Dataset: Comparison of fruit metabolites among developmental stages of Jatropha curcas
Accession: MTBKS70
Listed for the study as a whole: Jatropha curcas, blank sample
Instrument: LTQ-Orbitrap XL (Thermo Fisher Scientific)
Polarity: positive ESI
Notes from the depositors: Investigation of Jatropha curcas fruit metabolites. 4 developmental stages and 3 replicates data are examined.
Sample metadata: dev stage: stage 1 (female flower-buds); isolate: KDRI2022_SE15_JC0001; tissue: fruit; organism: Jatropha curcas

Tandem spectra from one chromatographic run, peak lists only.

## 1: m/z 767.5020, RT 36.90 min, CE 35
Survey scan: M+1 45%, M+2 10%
above 30% of base peak:
749.337, 750.349
below 10%:
636.290, 654.342, 721.427, 722.327, 723.308, 731.443, 739.304

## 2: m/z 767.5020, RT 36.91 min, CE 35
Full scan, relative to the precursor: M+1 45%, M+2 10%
above 30% of base peak:
751.270
below 10%:
638.362, 656.379, 724.309, 733.404, 741.433, 749.419

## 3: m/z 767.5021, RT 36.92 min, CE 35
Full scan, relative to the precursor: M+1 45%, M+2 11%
above 30% of base peak:
749.365, 750.353
below 10%:
609.209, 636.287, 654.254, 722.265, 723.330, 731.422, 739.242, 740.392

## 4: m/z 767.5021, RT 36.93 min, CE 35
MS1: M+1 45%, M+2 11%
above 30% of base peak:
749.340, 750.372
below 10%:
636.356, 654.279, 722.253, 723.315, 731.404, 739.341, 740.333, 751.377

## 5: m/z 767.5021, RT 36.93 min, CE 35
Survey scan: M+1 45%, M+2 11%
above 30% of base peak:
749.402, 750.346
10-30%:
751.329
below 10%:
654.301, 655.316, 722.244, 723.342, 731.425, 739.263, 740.312

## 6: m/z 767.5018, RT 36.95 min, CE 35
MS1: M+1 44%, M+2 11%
above 30% of base peak:
749.384, 750.342
below 10%:
609.144, 636.216, 654.291, 722.213, 723.343, 731.367, 739.285, 740.282

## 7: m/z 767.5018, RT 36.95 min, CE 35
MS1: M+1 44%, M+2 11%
above 30% of base peak:
749.361, 750.383
below 10%:
636.295, 654.310, 655.355, 722.308, 723.263, 731.414, 739.348, 751.426

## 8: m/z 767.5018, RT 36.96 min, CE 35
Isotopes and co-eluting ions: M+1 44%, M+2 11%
above 30% of base peak:
749.390, 750.334
10-30%:
751.350
below 10%:
654.320, 655.294, 722.290, 723.336, 731.408, 739.233, 740.309

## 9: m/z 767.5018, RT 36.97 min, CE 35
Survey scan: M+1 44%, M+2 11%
above 30% of base peak:
749.338, 750.339
below 10%:
609.359, 636.346, 654.253, 722.236, 723.308, 731.416, 739.268, 740.360

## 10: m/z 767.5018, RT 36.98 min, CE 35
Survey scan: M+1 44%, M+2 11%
above 30% of base peak:
749.317, 750.363
below 10%:
636.316, 654.230, 655.364, 722.452, 723.368, 731.380, 739.321, 751.412

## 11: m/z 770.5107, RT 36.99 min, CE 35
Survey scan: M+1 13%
above 30% of base peak:
752.367
below 10%:
639.424, 657.200, 724.331, 725.391, 734.393, 742.290, 750.390

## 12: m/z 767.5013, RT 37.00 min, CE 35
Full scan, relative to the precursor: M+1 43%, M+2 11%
above 30% of base peak:
749.342, 750.365
below 10%:
636.294, 654.184, 721.298, 722.270, 723.360, 731.416, 732.417, 739.302

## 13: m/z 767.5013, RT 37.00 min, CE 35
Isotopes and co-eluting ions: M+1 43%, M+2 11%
above 30% of base peak:
749.330, 750.352
below 10%:
636.325, 654.296, 722.310, 723.329, 731.372, 739.279, 740.364, 751.439

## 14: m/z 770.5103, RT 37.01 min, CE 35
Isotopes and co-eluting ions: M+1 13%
above 30% of base peak:
752.311
below 10%:
612.234, 639.474, 656.473, 657.486, 724.406, 725.327, 734.460, 742.267, 750.345

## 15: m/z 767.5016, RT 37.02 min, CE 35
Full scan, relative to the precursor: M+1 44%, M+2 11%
above 30% of base peak:
749.319, 750.347
below 10%:
609.173, 636.238, 654.290, 722.257, 723.358, 731.419, 739.286, 740.352

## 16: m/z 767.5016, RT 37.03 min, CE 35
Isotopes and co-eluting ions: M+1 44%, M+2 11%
above 30% of base peak:
749.334, 750.343
below 10%:
636.338, 654.259, 722.200, 723.310, 731.355, 739.271, 740.396, 751.364

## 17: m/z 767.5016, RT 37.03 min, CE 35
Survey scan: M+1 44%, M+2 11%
above 30% of base peak:
749.362, 750.372
10-30%:
751.337
below 10%:
654.301, 655.265, 722.270, 723.332, 731.441, 739.233, 740.235

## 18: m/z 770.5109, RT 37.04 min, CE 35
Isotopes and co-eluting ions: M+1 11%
above 30% of base peak:
752.320
below 10%:
639.260, 656.321, 657.270, 725.300, 734.312, 742.280, 750.474

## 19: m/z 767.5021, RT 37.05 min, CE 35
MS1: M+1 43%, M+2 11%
above 30% of base peak:
749.372, 750.341
below 10%:
609.335, 636.291, 654.243, 722.128, 723.344, 731.377, 732.409, 739.329

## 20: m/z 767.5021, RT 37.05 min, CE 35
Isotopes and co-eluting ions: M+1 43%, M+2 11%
above 30% of base peak:
749.311, 750.375
below 10%:
636.326, 654.276, 722.326, 723.335, 731.481, 739.236, 740.382, 751.473

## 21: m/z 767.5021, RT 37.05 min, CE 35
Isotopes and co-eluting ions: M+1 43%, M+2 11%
above 30% of base peak:
749.301, 750.350
10-30%:
751.369
below 10%:
654.228, 722.320, 723.297, 731.440, 732.484, 739.262, 740.366

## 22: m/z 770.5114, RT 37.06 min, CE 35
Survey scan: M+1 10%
above 30% of base peak:
752.274
below 10%:
657.279, 724.420, 725.190, 734.513, 742.436, 750.314

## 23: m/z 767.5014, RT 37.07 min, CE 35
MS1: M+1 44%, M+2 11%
above 30% of base peak:
749.335, 750.335
below 10%:
609.181, 636.307, 654.244, 722.254, 723.288, 731.378, 732.479, 739.285

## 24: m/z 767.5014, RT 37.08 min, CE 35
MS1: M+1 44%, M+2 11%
above 30% of base peak:
749.359, 750.334
below 10%:
636.267, 654.273, 722.257, 723.340, 731.427, 739.279, 740.360, 751.315

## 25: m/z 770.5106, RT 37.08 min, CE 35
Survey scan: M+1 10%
above 30% of base peak:
750.356, 751.384
below 10%:
655.287, 723.329, 724.308, 732.385, 740.307, 741.299, 752.361

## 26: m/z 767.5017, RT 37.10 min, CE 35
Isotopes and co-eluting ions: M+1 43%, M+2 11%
above 30% of base peak:
749.367, 750.350
below 10%:
609.252, 636.225, 654.236, 722.246, 723.285, 731.440, 739.300, 740.400

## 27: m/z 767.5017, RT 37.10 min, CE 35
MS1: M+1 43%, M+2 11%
above 30% of base peak:
749.272, 750.317
below 10%:
654.258, 655.288, 722.249, 723.306, 731.421, 739.231, 740.337, 751.449

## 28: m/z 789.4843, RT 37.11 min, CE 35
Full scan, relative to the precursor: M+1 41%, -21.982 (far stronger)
above 30% of base peak:
745.489, 746.503, 761.504, 771.484
10-30%:
717.538, 762.499, 772.509
below 10%:
718.518, 727.505, 747.521

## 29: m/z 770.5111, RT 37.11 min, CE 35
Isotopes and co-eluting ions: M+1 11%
above 30% of base peak:
752.321
below 10%:
657.180, 724.146, 725.189, 734.450, 742.303, 750.369

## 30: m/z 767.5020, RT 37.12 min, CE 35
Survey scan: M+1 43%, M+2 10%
above 30% of base peak:
749.318, 750.339
below 10%:
636.369, 654.271, 722.140, 723.267, 731.372, 732.320, 739.269, 740.319

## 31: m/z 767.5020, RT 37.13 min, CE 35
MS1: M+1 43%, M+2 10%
above 30% of base peak:
749.389, 750.400
below 10%:
609.303, 654.290, 722.338, 723.358, 731.403, 739.305, 740.338, 751.333

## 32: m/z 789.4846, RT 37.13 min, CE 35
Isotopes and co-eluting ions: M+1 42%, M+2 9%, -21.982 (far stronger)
above 30% of base peak:
745.483, 746.526, 761.493, 771.526
10-30%:
717.598, 762.504, 772.516
below 10%:
718.496, 727.543, 747.565

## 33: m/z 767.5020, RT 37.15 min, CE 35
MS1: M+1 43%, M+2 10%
above 30% of base peak:
749.362, 750.337
below 10%:
636.293, 654.271, 722.334, 723.403, 731.404, 732.351, 739.291, 740.392

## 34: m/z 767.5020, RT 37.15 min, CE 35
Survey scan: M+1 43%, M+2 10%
above 30% of base peak:
749.356, 750.374
below 10%:
654.291, 655.299, 722.282, 723.258, 731.417, 739.291, 740.329, 751.467

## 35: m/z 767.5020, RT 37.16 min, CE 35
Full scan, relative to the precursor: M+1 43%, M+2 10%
above 30% of base peak:
749.366, 750.368
below 10%:
654.329, 722.370, 723.368, 731.477, 732.486, 739.409, 740.372, 751.335

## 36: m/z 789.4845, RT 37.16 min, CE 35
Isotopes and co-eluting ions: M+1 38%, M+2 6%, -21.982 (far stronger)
above 30% of base peak:
745.405, 746.482, 761.480, 771.496
10-30%:
717.556, 762.531, 772.455
below 10%:
718.536, 727.500, 747.601

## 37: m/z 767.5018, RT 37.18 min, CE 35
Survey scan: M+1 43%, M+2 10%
above 30% of base peak:
749.365, 750.456
below 10%:
636.315, 654.289, 721.512, 722.310, 723.300, 731.414, 739.287, 740.282

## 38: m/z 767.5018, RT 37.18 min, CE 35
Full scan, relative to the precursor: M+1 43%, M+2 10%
above 30% of base peak:
749.340, 750.368
below 10%:
636.271, 654.296, 655.290, 722.242, 723.362, 731.405, 739.373, 751.424

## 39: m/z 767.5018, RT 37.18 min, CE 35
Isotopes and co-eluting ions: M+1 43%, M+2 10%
above 30% of base peak:
749.373, 750.367
below 10%:
654.301, 655.361, 722.377, 723.350, 731.434, 739.325, 740.373, 751.383

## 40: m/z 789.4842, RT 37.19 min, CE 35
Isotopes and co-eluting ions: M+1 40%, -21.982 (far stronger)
above 30% of base peak:
745.507, 761.506, 771.503
10-30%:
717.426, 746.491
below 10%:
718.545, 727.484, 743.478, 762.465, 772.605

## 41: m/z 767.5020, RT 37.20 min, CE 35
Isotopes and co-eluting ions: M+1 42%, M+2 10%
above 30% of base peak:
749.381, 750.452
below 10%:
636.321, 654.281, 722.253, 723.375, 731.412, 739.351, 740.410

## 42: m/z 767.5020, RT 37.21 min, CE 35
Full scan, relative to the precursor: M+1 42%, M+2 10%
above 30% of base peak:
749.365, 750.372
below 10%:
654.278, 722.335, 723.433, 731.427, 732.408, 739.264, 740.310, 751.386

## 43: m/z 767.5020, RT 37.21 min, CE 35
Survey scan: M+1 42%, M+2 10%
above 30% of base peak:
749.366, 750.375
10-30%:
751.328
below 10%:
654.237, 655.263, 722.292, 723.310, 731.464, 739.296, 740.331

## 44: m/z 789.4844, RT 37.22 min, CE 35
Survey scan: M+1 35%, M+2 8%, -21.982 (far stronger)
above 30% of base peak:
745.450, 761.519, 771.442
10-30%:
717.443, 746.493
below 10%:
648.483, 718.608, 727.455, 762.525, 772.537

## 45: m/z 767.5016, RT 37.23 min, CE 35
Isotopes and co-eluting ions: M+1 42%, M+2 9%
above 30% of base peak:
749.352, 750.398
below 10%:
609.230, 636.286, 654.214, 721.314, 722.324, 723.340, 731.462, 739.231

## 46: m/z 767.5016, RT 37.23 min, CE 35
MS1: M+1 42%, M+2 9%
above 30% of base peak:
749.309, 750.361
below 10%:
636.375, 654.302, 722.323, 723.288, 731.416, 739.282, 740.366, 751.441

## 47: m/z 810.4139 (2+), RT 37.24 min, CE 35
above 30% of base peak:
679.797, 680.500, 736.343, 737.031, 1164.495
10-30%:
665.984, 722.392, 788.082, 801.725, 1165.488

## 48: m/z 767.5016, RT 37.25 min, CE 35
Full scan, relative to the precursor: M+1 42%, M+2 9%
above 30% of base peak:
751.266
below 10%:
638.443, 656.328, 724.379, 733.379, 741.335

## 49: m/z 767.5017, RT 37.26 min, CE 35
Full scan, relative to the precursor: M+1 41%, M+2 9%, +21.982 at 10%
above 30% of base peak:
749.317, 750.343
below 10%:
636.318, 654.187, 722.240, 723.263, 731.338, 732.395, 739.270, 740.383

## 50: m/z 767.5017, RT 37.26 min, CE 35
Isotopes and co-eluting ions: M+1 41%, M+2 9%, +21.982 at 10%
above 30% of base peak:
749.345, 750.338
below 10%:
636.292, 654.284, 722.272, 723.313, 731.460, 739.287, 740.356, 751.362

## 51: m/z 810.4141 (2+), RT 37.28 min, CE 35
above 30% of base peak:
679.835, 680.528, 736.359, 737.015, 801.792, 1164.381
10-30%:
788.056, 1065.443, 1165.473, 1221.506

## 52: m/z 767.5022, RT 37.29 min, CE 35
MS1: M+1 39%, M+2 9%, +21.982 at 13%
above 30% of base peak:
749.346, 750.446
below 10%:
636.306, 654.308, 721.416, 722.353, 723.299, 731.513, 732.500, 739.348

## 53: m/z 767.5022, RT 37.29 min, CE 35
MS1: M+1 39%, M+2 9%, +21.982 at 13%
above 30% of base peak:
749.411, 750.350
below 10%:
654.346, 655.241, 722.307, 723.387, 731.420, 739.373, 740.373, 751.337

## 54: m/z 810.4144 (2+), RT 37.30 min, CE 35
above 30% of base peak:
736.599
10-30%:
666.071, 679.786, 680.492, 723.055, 737.587, 788.586, 801.796, 1164.397, 1165.508

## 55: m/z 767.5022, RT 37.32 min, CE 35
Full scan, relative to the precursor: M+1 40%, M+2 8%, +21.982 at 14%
above 30% of base peak:
749.344, 750.381
below 10%:
609.224, 636.271, 654.319, 721.580, 722.319, 723.342, 731.422, 739.331

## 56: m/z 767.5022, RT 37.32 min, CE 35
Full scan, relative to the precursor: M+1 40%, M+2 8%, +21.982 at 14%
above 30% of base peak:
749.349, 750.362
below 10%:
636.367, 654.257, 722.320, 723.271, 731.427, 739.267, 740.304, 751.427

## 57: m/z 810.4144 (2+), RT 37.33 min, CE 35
above 30% of base peak:
680.617, 736.604
10-30%:
666.051, 679.810, 722.653, 737.586, 788.052, 801.792, 1164.512, 1165.543

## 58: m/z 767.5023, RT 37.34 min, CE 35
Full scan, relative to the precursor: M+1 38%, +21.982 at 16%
above 30% of base peak:
749.300, 750.375
below 10%:
609.282, 636.257, 654.301, 655.372, 722.244, 723.260, 731.346, 739.305

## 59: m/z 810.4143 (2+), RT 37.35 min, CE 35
above 30% of base peak:
680.052, 736.633
10-30%:
681.057, 737.591, 788.133, 802.028, 1164.454, 1165.571
below 10%:
722.354, 723.072

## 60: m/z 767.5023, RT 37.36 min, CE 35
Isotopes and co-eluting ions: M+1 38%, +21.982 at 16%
above 30% of base peak:
749.366, 750.413
below 10%:
636.255, 654.316, 722.229, 723.344, 731.431, 739.369, 740.318, 751.471
